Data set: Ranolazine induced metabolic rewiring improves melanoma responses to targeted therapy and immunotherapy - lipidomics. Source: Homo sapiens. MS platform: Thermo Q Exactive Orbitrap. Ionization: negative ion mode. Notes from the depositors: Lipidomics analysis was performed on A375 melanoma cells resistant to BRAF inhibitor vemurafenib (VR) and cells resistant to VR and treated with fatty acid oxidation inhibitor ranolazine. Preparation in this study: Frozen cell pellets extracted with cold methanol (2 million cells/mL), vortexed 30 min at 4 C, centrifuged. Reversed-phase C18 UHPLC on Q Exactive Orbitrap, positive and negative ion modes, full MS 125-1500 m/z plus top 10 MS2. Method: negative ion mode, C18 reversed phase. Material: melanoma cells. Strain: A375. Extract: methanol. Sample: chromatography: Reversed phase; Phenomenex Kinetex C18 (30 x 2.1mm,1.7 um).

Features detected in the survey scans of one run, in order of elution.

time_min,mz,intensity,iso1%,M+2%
2.53,255.1601,4.5e4,-,-
2.53,297.1708,4.3e4,-,-
2.53,391.1983,4.2e4,-,-
2.53,251.0597,4.2e4,-,-
2.53,145.0859,4.1e4,-,-
2.53,135.0440,4.1e4,-,-
2.53,275.1141,4.0e4,-,-
2.53,341.1091,4.0e4,-,-
2.53,203.0919,3.9e4,-,-
2.53,131.0701,3.9e4,-,-
2.54,231.0872,1.6e5,-,-
2.54,311.1687,1.6e5,-,-
2.54,389.0786,1.4e5,-,-
2.54,224.0273,1.1e5,-,-
2.54,715.4558,9.8e4,-,-
2.54,178.9718,7.6e4,-,-
2.54,383.3536,6.9e4,-,-
2.54,157.0496,6.6e4,-,-
2.54,353.1989,6.6e4,-,-
2.54,202.9869,6.3e4,-,-
2.54,504.1512,6.3e4,-,-
2.54,371.2800,6.1e4,-,-
2.54,469.3893,6.0e4,-,-
2.54,455.3748,5.5e4,-,-
2.54,501.2704,4.9e4,-,-
2.54,411.3112,4.6e4,-,-
2.54,413.3269,4.5e4,-,-
2.54,369.2642,4.2e4,-,-
2.54,437.3640,4.1e4,-,-
2.54,341.1612,4.0e4,-,-
2.54,326.2785,3.9e4,-,-
2.54,497.3846,3.8e4,-,-
2.54,495.4053,3.8e4,-,-
2.54,169.0497,3.1e4,-,-
2.54,399.2759,3.0e4,-,-
2.54,257.2123,3.0e4,-,-
2.55,225.0248,9.2e4,-,-
2.55,355.3223,7.7e4,-,-
2.55,372.2760,7.5e4,-,-
2.55,303.1084,5.7e4,-,-
2.55,309.1738,5.5e4,-,-
2.55,353.2694,4.3e4,-,-
2.55,423.3480,3.8e4,-,-
2.55,751.5128,3.7e4,-,-
2.55,245.0664,3.5e4,-,-
2.55,315.1089,3.5e4,-,-
2.55,209.1542,3.0e4,-,-
2.55,269.1758,5.1e4,-,-
2.55,311.1504,4.7e4,-,-
2.55,261.0980,4.4e4,-,-
2.55,379.3227,4.1e4,-,-
2.55,202.0255,3.6e4,-,-
2.55,240.0586,3.5e4,-,-
2.55,143.0450,3.5e4,-,-
2.55,216.0128,3.2e4,-,-
2.56,217.0390,6.2e4,-,-
2.56,299.2227,5.3e4,-,-
2.56,525.4169,4.5e4,-,-
2.56,253.1807,4.1e4,-,-
2.56,455.2655,4.1e4,-,-
2.56,215.1648,3.6e4,-,-
2.56,343.2491,3.5e4,-,-
2.56,183.0655,2.9e4,-,-
2.57,499.3644,8.8e4,-,-
2.57,433.2074,5.0e4,-,-
2.57,471.3328,5.0e4,-,-
2.57,333.2291,4.2e4,-,-
2.57,225.1492,4.1e4,-,-
2.57,241.2103,3.8e4,-,-
2.57,500.2354,3.6e4,-,-
2.57,469.3532,3.5e4,-,-
2.58,456.1942,1.6e5,35,-
2.58,407.2652,1.6e5,-,-
2.58,389.2050,1.3e5,-,-
2.58,385.2957,4.5e4,-,-
2.58,321.1558,3.4e4,-,-
2.58,325.1654,3.1e4,-,-
2.59,313.1919,1.6e5,29,32
2.59,566.3827,6.0e4,-,-
2.59,325.2021,5.1e4,-,-
2.59,369.1913,4.5e4,-,-
2.59,339.1812,3.6e4,-,-
2.59,353.2102,1.5e5,-,-
2.59,431.1943,1.4e5,-,-
2.59,190.8586,9.0e4,-,-
2.59,553.4476,7.8e4,-,-
2.59,255.6589,7.3e4,-,-
2.59,413.2206,7.1e4,-,-
2.59,485.3490,7.1e4,-,-
2.59,453.3581,6.0e4,-,-
2.59,361.2475,5.7e4,-,-
2.59,433.1906,5.7e4,-,-
2.59,355.1582,5.4e4,-,-
2.59,171.0191,4.9e4,-,-
2.59,385.2230,4.7e4,-,-
2.59,172.1416,4.3e4,-,-
2.59,171.8843,4.1e4,-,-
2.59,266.9259,3.8e4,-,-
2.59,183.1382,3.7e4,-,-
2.60,419.2395,1.4e5,-,-
2.60,383.3166,6.0e4,-,-
2.60,419.2764,5.2e4,-,-
2.60,427.3068,4.6e4,-,-
2.60,450.1972,4.3e4,-,-
2.60,501.2388,4.3e4,-,-
2.60,395.1934,4.1e4,-,-
2.60,494.2236,3.8e4,-,-
2.60,369.1558,3.7e4,-,-
2.60,229.1809,3.4e4,-,-
2.61,479.3738,1.1e5,-,-
2.61,432.1919,8.1e4,-,-
2.61,192.8556,7.6e4,-,-
2.61,615.4582,6.4e4,-,-
2.61,427.1988,6.0e4,-,-
2.61,401.2904,5.4e4,-,-
2.61,340.2938,4.6e4,-,-
2.61,669.4591,4.3e4,-,-
2.61,200.8584,3.9e4,-,-
2.61,417.1779,3.8e4,-,-
2.61,339.2164,3.6e4,-,-
2.61,361.1501,3.4e4,-,-
2.61,720.8975,1.3e5,85,-
2.61,390.2732,7.3e4,-,-
2.61,477.2494,7.2e4,-,-
2.61,433.2440,5.6e4,-,-
2.61,163.8393,5.5e4,-,-
2.61,405.2233,5.0e4,-,-
2.61,427.2328,4.7e4,-,-
2.61,399.2755,4.7e4,-,-
2.61,391.2627,4.4e4,-,-
2.61,447.2232,3.6e4,-,-
2.61,313.2015,3.4e4,-,-
2.62,160.9728,1.1e5,-,-
2.62,523.4728,7.3e4,-,-
2.62,355.2649,5.6e4,-,-
2.62,158.9777,4.1e4,-,-
2.62,373.1506,4.1e4,-,-
2.62,369.2644,3.6e4,-,-
2.62,143.9903,3.1e4,-,-
2.63,391.1978,3.9e4,-,-
2.63,195.1021,3.7e4,-,-
2.63,383.2436,3.4e4,-,-
2.63,556.2618,3.2e4,-,-
2.64,468.2893,6.1e4,-,-
2.64,250.1447,5.5e4,-,-
2.64,239.0922,4.5e4,-,-
2.64,523.4362,4.1e4,-,-
2.64,155.1066,4.0e4,-,-
2.64,471.2236,3.1e4,-,-
2.64,443.3008,3.0e4,-,-
2.64,553.4840,7.2e4,-,-
2.64,539.4321,4.6e4,-,-
2.64,205.6340,4.5e4,-,-
2.64,501.4165,4.1e4,-,-
2.64,363.2881,4.1e4,-,-
2.65,491.3592,1.5e5,-,-
2.65,399.0966,1.1e5,-,-
2.65,540.1694,9.1e4,-,-
2.65,144.8652,6.1e4,-,-
2.65,366.2262,4.9e4,-,-
2.65,349.2357,4.2e4,-,-
2.65,243.1962,2.7e4,-,-
2.66,454.1950,1.3e5,-,-
2.66,353.3060,1.1e5,38,-
2.66,456.2383,6.1e4,-,-
2.66,168.0017,5.6e4,-,-
2.66,497.4220,4.3e4,-,-
2.66,146.8623,4.2e4,-,-
2.66,501.2705,3.8e4,-,-
2.66,355.2493,3.8e4,-,-
2.66,497.3847,3.4e4,-,-
2.67,467.2864,1.5e5,-,-
2.67,600.5290,7.7e4,-,-
2.67,216.8800,5.5e4,-,-
2.67,375.2935,5.3e4,-,-
2.67,1026.5798,4.7e4,-,-
2.67,421.3693,4.3e4,-,-
2.67,483.3690,4.0e4,-,-
2.67,433.2074,3.7e4,-,-
2.67,512.2349,3.3e4,-,-
2.68,415.3216,8.2e4,-,-
2.68,469.2445,7.2e4,-,-
2.68,244.8970,6.0e4,-,-
2.68,171.8844,5.0e4,-,-
2.68,243.9529,4.9e4,-,-
2.68,255.2547,4.1e4,-,-
2.68,211.1698,3.5e4,-,-
2.69,245.8945,1.4e5,-,-
2.69,381.2291,1.2e5,-,-
2.69,319.2644,8.2e4,-,-
2.69,209.9486,8.2e4,-,-
2.69,567.4634,4.2e4,-,-
2.69,200.8584,3.5e4,-,-
2.70,599.5259,1.8e5,-,-
2.70,161.9126,3.9e4,-,-
2.70,201.9054,3.8e4,-,-
2.70,413.2543,3.5e4,-,-
2.70,513.3803,3.1e4,-,-
2.71,627.3542,1.6e5,-,-
2.71,477.3579,9.2e4,-,-
2.71,1123.6749,8.1e4,-,-
2.71,165.8364,5.4e4,-,-
2.71,158.1258,4.8e4,-,-
2.71,225.0246,4.4e4,-,-
2.72,443.2432,1.2e5,-,-
2.72,159.9778,1.2e5,-,-
2.72,343.1402,8.8e4,-,-
2.72,173.1174,8.7e4,-,-
2.72,917.4799,7.2e4,-,-
2.72,269.1034,5.8e4,-,-
2.72,467.4110,5.7e4,-,-
2.72,503.2858,5.7e4,-,-
2.72,457.3173,4.5e4,-,-
2.72,229.0717,3.8e4,-,-
2.73,695.5651,1.6e5,-,-
2.73,301.1294,1.0e5,-,-
2.73,417.0798,1.0e5,-,-
2.73,509.4214,9.4e4,-,-
2.73,535.1810,9.1e4,-,-
2.73,418.2878,8.8e4,-,-
2.73,808.5741,8.6e4,-,-
2.73,400.3067,8.1e4,-,-
2.73,529.4478,8.1e4,-,-
2.73,239.0773,7.8e4,-,-
2.73,297.1530,7.4e4,-,-
2.73,139.0058,7.2e4,-,-
2.73,227.0922,6.8e4,-,-
2.73,493.4272,6.7e4,-,-
2.73,683.5822,6.4e4,-,-
2.73,533.1801,6.3e4,-,-
2.73,317.1242,6.3e4,-,-
2.73,515.4311,6.0e4,-,-
2.73,299.1137,5.7e4,-,-
2.73,425.4008,5.6e4,-,-
2.73,487.3637,5.5e4,-,-
2.73,443.1925,5.2e4,-,-
2.73,303.1450,4.8e4,-,-
2.73,395.3170,4.7e4,-,-
2.73,443.2636,4.7e4,-,-
2.73,534.1825,4.6e4,-,-
2.73,369.1549,4.0e4,-,-
2.73,167.0704,3.8e4,-,-
2.73,409.3685,3.7e4,-,-
2.73,169.0496,3.5e4,-,-
2.74,424.3884,1.1e5,-,-
2.74,417.5584,1.0e5,-,-
2.74,437.4000,8.7e4,-,-
2.74,255.1238,7.2e4,-,-
2.74,141.0521,7.2e4,-,-
2.74,187.0605,6.3e4,-,-
2.74,283.1189,6.2e4,-,-
2.74,213.1127,6.0e4,-,-
2.74,532.1826,5.8e4,-,-
2.74,259.0822,5.7e4,-,-
2.74,479.4107,5.2e4,-,-
2.74,439.3060,4.9e4,-,-
2.74,325.0786,4.7e4,-,-
2.74,266.1513,4.5e4,-,-
2.74,235.9788,3.7e4,-,-
2.74,437.3644,3.7e4,-,-
2.75,471.2614,1.0e5,-,-
2.75,525.2490,7.6e4,-,-
2.75,839.4874,7.1e4,-,-
2.75,395.2436,7.0e4,-,-
2.75,293.1786,6.4e4,-,-
2.75,417.0896,6.4e4,-,-
2.75,275.1139,6.3e4,-,-
2.75,503.1262,6.3e4,-,-
2.75,397.3686,5.9e4,-,-
2.75,416.4280,5.9e4,-,-
2.75,527.3961,5.7e4,-,-
2.75,197.0814,5.1e4,-,-
2.75,503.2506,4.9e4,-,-
2.75,261.0979,4.7e4,-,-
2.75,534.2607,4.5e4,-,-
2.75,441.3224,4.1e4,-,-
2.75,325.2017,3.8e4,-,-
2.75,1027.5823,3.7e4,-,-
2.75,361.2243,3.1e4,-,-
2.76,418.2141,9.1e4,-,-
2.76,429.2488,6.2e4,-,-
2.76,367.3218,6.1e4,-,-
2.76,455.2299,5.6e4,-,-
2.76,327.1452,5.5e4,-,-
2.76,253.1807,4.5e4,-,-
2.76,172.1415,4.3e4,-,-
2.76,197.1541,4.1e4,-,-
2.76,225.1492,4.1e4,-,-
2.76,271.0824,3.5e4,-,-
2.76,156.9800,1.7e5,-,-
2.76,671.4173,8.4e4,-,-
2.76,1010.5851,6.3e4,72,-
2.76,489.2349,4.9e4,-,-
2.76,609.5462,3.6e4,-,-
2.77,470.2611,1.4e5,-,-
2.77,482.2274,1.1e5,-,-
2.77,471.2235,5.1e4,-,-
2.77,391.1976,5.1e4,-,-
2.77,389.2698,4.5e4,-,-
2.77,403.2706,4.3e4,-,-
2.77,160.9784,3.7e4,-,-
2.78,477.3580,4.7e4,-,-
2.78,209.9486,4.5e4,-,-
2.78,217.8778,4.4e4,-,-
2.78,345.2283,4.1e4,-,-
2.79,333.2801,1.6e5,-,-
2.79,805.4884,7.4e4,-,-
2.79,691.4564,6.3e4,-,-
2.79,439.4159,5.3e4,-,-
2.79,987.4994,5.3e4,-,-
2.79,253.1446,4.3e4,-,-
2.79,229.1808,3.6e4,-,-
2.80,381.2417,1.0e5,-,-
2.80,384.3198,9.4e4,-,-
2.80,447.2719,9.0e4,-,-
2.80,965.5171,8.3e4,73,-
2.80,551.4679,7.3e4,-,-
2.80,494.2239,4.1e4,-,-
2.80,579.4991,3.9e4,-,-
2.80,195.1385,3.8e4,-,-
2.81,201.9251,1.8e5,-,-
2.81,341.2229,1.6e5,23,-
2.81,459.2247,1.1e5,47,-
2.81,607.4219,9.2e4,-,-
2.81,417.4205,6.8e4,-,-
2.81,216.8799,5.8e4,-,-
2.81,370.3047,5.2e4,-,-
2.81,661.4085,4.9e4,95,-
2.81,495.4058,4.3e4,-,-
2.81,595.5309,8.8e4,-,-
2.81,565.5203,8.3e4,-,-
2.81,757.9151,7.8e4,-,-
2.81,441.2510,7.1e4,-,-
2.81,287.1502,6.4e4,-,-
2.81,173.0810,5.6e4,-,-
2.81,429.1073,5.3e4,-,-
2.81,399.2754,4.8e4,-,-
2.81,355.2131,4.6e4,-,-
2.81,413.1815,4.4e4,-,-
2.81,501.2346,4.3e4,-,-
2.81,1167.6997,4.2e4,-,-
2.81,421.3000,3.2e4,-,-
2.82,614.3585,1.2e5,-,-
2.82,581.4782,6.1e4,-,-
2.82,341.1608,6.0e4,-,-
2.82,1253.7484,5.7e4,-,-
2.82,529.3903,5.1e4,-,-
2.82,500.2353,4.4e4,-,-
2.82,142.0192,4.3e4,-,-
2.82,343.2494,4.1e4,-,-
2.82,139.0752,4.1e4,-,-
2.82,345.1918,4.0e4,-,-
2.82,474.2855,3.1e4,-,-
2.83,417.2281,6.2e4,-,-
2.83,443.1924,4.0e4,-,-
2.83,383.1711,3.9e4,-,-
2.84,717.4719,9.9e4,-,-
2.84,818.5057,9.2e4,-,-
2.84,435.2227,3.4e4,-,-
2.84,843.5167,1.1e5,-,-
2.84,286.1664,5.5e4,-,-
2.84,716.6134,4.3e4,-,-
2.84,211.0971,3.6e4,-,-
2.84,421.3695,3.2e4,-,-
2.85,831.5033,1.5e5,-,-
2.85,819.5047,1.1e5,-,-
2.85,905.5187,8.0e4,-,-
2.85,706.4682,6.2e4,-,-
2.85,944.5037,5.9e4,120,-
2.85,756.4824,5.1e4,-,-
2.85,539.4682,4.9e4,-,-
2.85,285.0982,4.3e4,-,-
2.85,256.1999,4.0e4,-,-
2.86,495.4423,1.5e5,43,-
2.86,355.0890,1.1e5,-,-
2.86,743.4888,1.1e5,63,-
2.86,313.2020,5.1e4,-,-
2.86,211.1084,4.7e4,-,-
2.86,931.5349,4.6e4,-,-
2.86,329.1244,3.8e4,-,-
2.86,369.2643,3.6e4,-,-
2.86,455.2649,3.5e4,-,-
2.87,755.3475,1.2e5,62,-
2.87,845.5243,1.2e5,49,-
2.87,879.6363,6.7e4,-,-
2.87,844.5212,5.9e4,-,-
2.87,463.4158,5.6e4,-,-
2.87,409.3685,4.1e4,-,-
2.89,731.5351,7.8e4,-,-
2.89,951.5122,6.0e4,72,-
2.89,353.2702,3.1e4,-,-
2.90,942.4962,6.1e4,-,-
2.90,794.5029,4.3e4,-,-
2.90,373.1501,4.0e4,-,-
2.90,579.4998,4.0e4,-,-
2.91,669.6043,1.4e5,44,-
2.91,421.3096,1.3e5,-,-
2.91,772.4338,6.4e4,-,-
2.91,447.2236,4.9e4,-,-
2.91,326.3148,4.9e4,-,-
